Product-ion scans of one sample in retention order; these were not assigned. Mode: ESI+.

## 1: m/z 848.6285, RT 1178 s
107.125 4
109.061 5
115.866 4
127.858 3
139.963 4
142.109 3
142.119 4
184.074 100
185.078 17
186.079 10
223.085 7
224.224 4
225.245 5
395.735 4
397.310 4
445.188 4
512.258 7
669.672 5
724.873 5

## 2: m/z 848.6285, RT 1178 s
184.012 100
185.071 26
246.091 5
327.269 7
367.416 7
368.160 14
460.373 5
484.997 15
538.132 18
564.325 12
566.232 7
569.335 9
592.321 5
600.487 9
604.698 12
605.586 36
609.442 12
637.094 14
649.686 15
665.505 51
685.588 6
707.889 25
788.623 16
789.670 62
790.501 82
818.973 25
831.010 37
831.695 5

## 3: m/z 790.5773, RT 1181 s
184.036 84
480.346 3
550.375 12
605.598 100
649.540 19
732.699 1

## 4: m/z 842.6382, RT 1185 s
184.022 17
214.019 3
415.772 1
462.468 2
480.378 2
482.243 2
503.465 2
551.421 1
558.235 8
561.150 1
578.730 1
655.571 1
657.604 31
658.592 1
659.435 11
677.520 1
701.625 100
741.572 2
748.612 2
783.491 47
784.563 4
785.921 4
807.267 2
824.785 1

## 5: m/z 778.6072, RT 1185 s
93.952 2
95.086 4
97.102 3
105.088 2
107.087 1
109.101 4
117.070 3
123.117 2
131.086 3
135.117 2
137.133 3
162.206 2
179.936 2
184.074 100
208.177 2
255.998 2
262.254 7
304.303 2
313.661 2
343.193 3
354.282 3
361.016 2
374.905 2
375.044 2
605.551 15
637.521 37
682.754 2
768.036 2

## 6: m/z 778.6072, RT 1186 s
184.099 5
593.640 7
598.636 1
605.590 100
637.569 66
655.645 1
720.560 18
735.537 1
760.915 1
761.630 3

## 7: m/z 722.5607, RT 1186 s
125.000 1
184.074 100
184.094 1
184.103 1
185.078 27
186.078 12
722.562 1

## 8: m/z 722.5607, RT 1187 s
183.991 100
185.013 32
185.984 13
364.284 2

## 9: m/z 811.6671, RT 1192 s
183.997 100
184.994 27
186.053 14
187.088 2
369.441 2
370.158 3
428.431 1
488.547 2
503.586 2
525.537 1
530.378 1
546.476 1
549.517 1
626.597 4
630.698 4
631.824 2
637.897 2
714.607 2
753.532 55
754.447 3
769.739 2
791.489 1

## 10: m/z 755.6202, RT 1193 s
125.000 1
184.074 100
185.078 24
186.078 10
755.621 4

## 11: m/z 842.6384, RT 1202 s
183.958 4
269.248 3
379.297 2
413.044 1
489.364 2
507.534 1
571.288 1
629.436 2
657.630 41
658.466 2
659.664 1
664.458 1
700.277 1
701.517 100
702.126 5
702.775 2
782.516 10
783.546 34
784.449 1
806.161 2
810.602 1
822.560 3
834.132 2

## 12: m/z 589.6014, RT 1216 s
390.418 20
473.692 49
512.174 100
514.298 68
531.071 30
531.677 57
534.593 75
572.296 33

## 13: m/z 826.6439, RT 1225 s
184.150 7
185.100 2
186.089 2
277.100 4
402.249 3
441.318 2
462.390 1
489.377 2
543.571 2
553.547 1
557.246 2
603.476 5
619.759 2
625.531 1
627.633 9
629.642 5
640.896 5
641.575 28
685.614 3
739.719 2
761.363 3
766.547 5
767.448 30
768.626 100
772.670 2
783.680 2
792.768 1
808.635 6

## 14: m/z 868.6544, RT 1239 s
184.088 9
270.254 3
291.208 2
349.027 8
401.335 3
465.768 3
482.393 7
528.471 2
529.645 3
542.085 4
577.481 1
624.426 6
628.692 5
682.539 4
683.633 100
727.824 21
747.691 1
781.654 2
786.350 5
809.343 8
810.650 6
825.047 8
826.253 2
838.268 12
850.772 8

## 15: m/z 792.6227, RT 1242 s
184.034 38
506.337 1
526.350 5
605.561 2
606.712 1
607.680 13
651.545 100
652.557 2
733.603 7
734.613 63
749.639 3
770.836 2

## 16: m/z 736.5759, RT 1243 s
125.000 2
184.074 100
184.103 1
185.077 26
186.078 11

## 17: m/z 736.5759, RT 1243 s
184.038 100
185.031 24
186.026 10
498.414 1

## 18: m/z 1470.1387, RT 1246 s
734.529 62
735.552 100
736.552 55
748.562 9
749.604 13
750.641 8
820.636 1
859.572 1
917.481 3
918.688 5
919.630 4
1410.960 7

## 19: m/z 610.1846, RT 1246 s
91.057 7
147.066 2
149.045 20
167.056 8
221.085 26
225.043 4
239.096 23
267.000 6
281.052 13
285.010 37
299.062 27
326.966 2
339.039 1
344.977 7
355.071 100
359.029 2
373.081 2
400.985 14
415.037 10
418.996 11
489.056 2

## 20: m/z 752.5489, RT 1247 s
293.320 1
361.220 17
362.256 26
363.269 19
364.241 15
365.213 22
366.233 10
387.255 5
388.250 10
389.279 9
390.258 61
391.250 100
392.241 51
611.491 3
734.488 39

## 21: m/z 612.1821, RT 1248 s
91.057 8
149.045 24
151.042 4
167.056 10
221.085 24
222.086 9
223.081 12
239.096 21
240.096 8
241.093 8
281.052 10
282.052 5
283.049 8
285.010 23
286.011 11
287.008 16
299.062 19
300.063 10
301.060 17
355.071 65
356.071 48
357.069 100
401.986 5
402.983 13
415.037 5
416.040 5
417.036 13
420.995 9

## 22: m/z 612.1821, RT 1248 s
221.015 5
222.078 2
223.058 3
266.944 2
268.905 2
280.975 5
281.940 3
282.943 5
355.021 65
356.017 42
357.018 100
371.008 4
372.097 2
372.984 5
417.073 2
491.097 2
578.261 2
579.095 9
594.425 1
595.154 2

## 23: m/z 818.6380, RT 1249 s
183.999 50
391.339 2
480.441 2
578.356 9
632.871 2
677.525 100
678.307 1
689.997 2
758.699 1
759.625 1
760.530 30

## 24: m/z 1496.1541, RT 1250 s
734.563 57
735.575 90
736.579 45
748.525 6
749.628 12
750.607 6
760.536 49
761.582 100
762.577 49
774.566 7
775.571 14
776.612 7
819.582 1
820.703 1
845.681 1
846.833 1
917.603 3
918.647 6
919.634 4
943.730 2
944.610 6
945.755 6
1435.937 3
1437.096 10

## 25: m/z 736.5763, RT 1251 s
125.000 1
184.074 100
184.098 1
184.103 2
185.077 28
186.078 11

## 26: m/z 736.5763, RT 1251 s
184.053 100
185.044 29
186.036 14
479.409 1
480.389 1
498.421 1

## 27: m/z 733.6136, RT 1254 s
184.089 100
185.178 32
186.162 3
350.304 1
656.539 3
715.617 12

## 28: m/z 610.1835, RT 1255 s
91.058 4
147.065 1
149.045 15
167.056 6
221.085 22
225.044 2
239.096 19
267.000 4
281.052 10
285.010 21
299.062 21
326.966 1
344.977 4
355.071 100
359.029 1
373.081 2
400.986 10
415.038 11
418.996 8
489.056 3

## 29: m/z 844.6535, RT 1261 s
183.979 92
187.048 1
223.972 2
246.024 5
283.218 1
447.211 4
473.274 1
478.500 14
479.325 5
497.444 5
504.440 6
505.166 4
506.418 8
507.267 4
519.241 3
577.530 2
578.387 21
587.366 4
659.473 34
703.515 100
704.211 2
705.388 6
784.570 31
786.448 5
814.017 3

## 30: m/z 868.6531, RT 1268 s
411.338 2
476.393 5
478.378 3
504.293 100
504.991 7
586.157 2
603.659 5
611.527 4
617.591 4
627.497 6
682.595 2
683.558 30
684.174 4
770.815 4
808.557 64
809.474 38
810.665 31

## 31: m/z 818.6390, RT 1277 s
136.013 2
146.982 4
184.074 100
192.776 2
293.283 4
336.320 2
381.800 3
419.912 2
549.625 2
633.584 11
677.548 11
791.307 2

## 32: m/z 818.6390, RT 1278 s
184.057 11
476.419 1
504.249 2
506.408 3
552.468 1
633.573 100
634.177 5
677.523 48
690.606 1
757.778 1
759.503 28
760.562 54
775.298 1

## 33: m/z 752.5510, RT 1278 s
183.975 1
294.302 2
295.251 2
359.231 17
360.240 30
361.247 19
364.261 5
365.239 5
366.236 3
387.323 1
388.261 2
389.278 2
392.247 73
393.294 100
394.273 55
610.874 2
611.527 31
734.501 31

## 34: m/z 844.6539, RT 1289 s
184.049 54
293.978 3
544.424 2
550.394 8
659.581 100
660.302 2
703.756 23
785.654 9
786.735 18
814.607 2
826.842 1

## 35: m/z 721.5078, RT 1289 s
104.028 5
128.107 6
134.866 5
143.031 5
154.961 6
184.073 100
185.078 16
280.300 46
281.303 30
315.317 7
324.325 7
438.922 5
451.775 6
557.208 6
559.606 7
568.166 6
586.761 7
617.267 6
633.625 8

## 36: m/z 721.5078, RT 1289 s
184.092 68
184.934 5
186.185 2
187.110 5
266.237 3
280.323 42
281.253 29
283.272 13
415.508 4
420.381 7
433.360 5
478.548 6
481.000 1
483.396 3
506.060 5
524.515 9
537.685 4
545.744 3
578.607 26
579.609 16
580.509 100
581.264 1
595.372 1
623.709 4
663.623 9
685.526 3
703.394 3

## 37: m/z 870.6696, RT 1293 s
184.069 43
232.182 8
315.855 8
337.263 18
341.387 3
502.255 2
505.572 4
588.518 7
613.354 11
629.689 11
638.663 2
685.718 100
687.556 32
729.407 59
756.567 12
769.403 8
811.378 42
812.769 47
824.777 29
852.915 3
853.669 6

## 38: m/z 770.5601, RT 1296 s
95.086 2
97.101 1
109.101 2
119.085 1
124.999 1
146.982 15
184.074 100
185.076 2
203.180 1
341.306 4
342.309 6
343.311 4
565.521 6
587.503 8
627.532 1
628.542 2
629.544 20
711.496 4
770.571 1

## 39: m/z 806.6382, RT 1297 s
180.039 1
184.068 13
284.155 1
344.170 2
422.513 1
467.384 2
493.343 3
497.333 2
502.832 1
522.398 1
524.345 2
621.779 6
633.768 2
637.627 7
644.890 2
663.910 3
664.895 4
665.607 74
677.986 2
727.663 1
747.670 10
748.705 100
763.533 58
764.526 4
788.588 5

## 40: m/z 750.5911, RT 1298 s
125.000 1
184.074 100
185.077 25
186.078 11
750.594 3

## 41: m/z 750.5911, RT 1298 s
184.015 100
185.026 27
186.039 12
359.290 2
364.295 1
390.263 2
392.283 7
732.599 1

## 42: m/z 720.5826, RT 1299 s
184.044 100
184.998 29
186.007 11
478.380 2
479.320 5
480.357 6
481.435 3
482.471 1
579.526 2

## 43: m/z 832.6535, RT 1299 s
184.075 20
268.019 1
281.005 5
297.930 1
355.175 2
467.392 2
468.379 1
503.110 1
578.484 3
647.642 7
659.870 1
690.239 2
691.545 6
745.542 3
772.677 4
773.573 14
774.557 100
775.225 2
789.400 2
812.588 1
814.722 6
815.615 2

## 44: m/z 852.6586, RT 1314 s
184.035 100
184.999 17
196.203 5
492.680 8
526.373 3
587.526 5
613.761 6
720.730 36
721.714 89
722.451 13
749.638 8
773.541 9
793.530 5
794.655 19
813.446 6
817.281 4

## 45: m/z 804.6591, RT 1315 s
185.106 14
294.321 14
386.359 17
418.398 42
419.364 81
420.435 45
484.881 29
487.298 12
491.410 12
619.621 26
624.890 21
656.590 33
662.226 10
663.695 54
664.575 31
676.380 10
746.082 47
746.705 100
761.637 66
763.461 11
771.540 15
772.497 14
775.200 24
782.990 24
783.758 13
786.663 35
787.472 13
794.670 15

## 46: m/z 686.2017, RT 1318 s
91.057 18
149.045 44
167.056 18
221.085 45
222.086 14
223.083 13
225.044 45
226.044 13
227.040 14
239.096 31
240.097 12
241.093 13
285.010 21
287.008 15
299.062 22
301.060 15
341.018 39
342.019 23
343.017 44
355.071 63
356.071 34
357.069 62
359.029 95
360.030 56
361.027 100
429.090 26
430.090 21
431.087 50

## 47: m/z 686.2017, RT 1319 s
207.000 2
221.079 3
222.102 1
267.041 2
281.051 2
341.002 11
342.097 7
342.991 13
355.069 12
356.052 7
357.041 13
373.037 1
429.058 43
430.094 36
431.077 100
447.121 2
559.413 1
653.202 2

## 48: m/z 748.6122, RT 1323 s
184.064 100
185.044 24
186.057 11

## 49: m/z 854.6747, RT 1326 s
207.933 15
268.150 18
278.198 19
385.368 22
396.438 6
490.371 100
492.457 31
493.551 19
496.445 11
543.215 20
590.237 7
614.536 14
631.703 26
655.550 46
669.563 42
707.611 31
716.601 9
722.087 21
740.566 78
750.256 24
755.245 11
767.511 7
778.428 10
783.383 8
795.706 28
796.488 93
797.596 26
817.844 14

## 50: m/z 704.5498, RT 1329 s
95.086 5
96.088 2
97.101 2
109.101 2
121.101 3
122.104 3
135.117 3
136.120 3
184.072 3
247.242 3
266.256 2
266.284 8
267.288 10
268.290 4
311.258 2
312.261 4
313.277 7
314.278 10
315.282 5
339.290 61
340.294 100
341.297 62
364.262 9
365.266 12
366.268 7
397.271 2
563.542 5
686.535 3

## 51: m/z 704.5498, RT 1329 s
267.330 2
313.314 3
314.362 2
315.351 1
339.359 19
340.336 33
341.348 20
364.323 67
365.322 100
366.317 56
390.275 8
391.347 11
392.302 10
393.345 4
394.374 4
563.607 12
686.600 38

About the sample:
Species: Homo sapiens
Instrument: LTQ Orbitrap Velos
Material: cells
Strain: HEK293T-ACE2
Treatment: SARS-CoV-2 infection (USA-WA1/2020)
Project: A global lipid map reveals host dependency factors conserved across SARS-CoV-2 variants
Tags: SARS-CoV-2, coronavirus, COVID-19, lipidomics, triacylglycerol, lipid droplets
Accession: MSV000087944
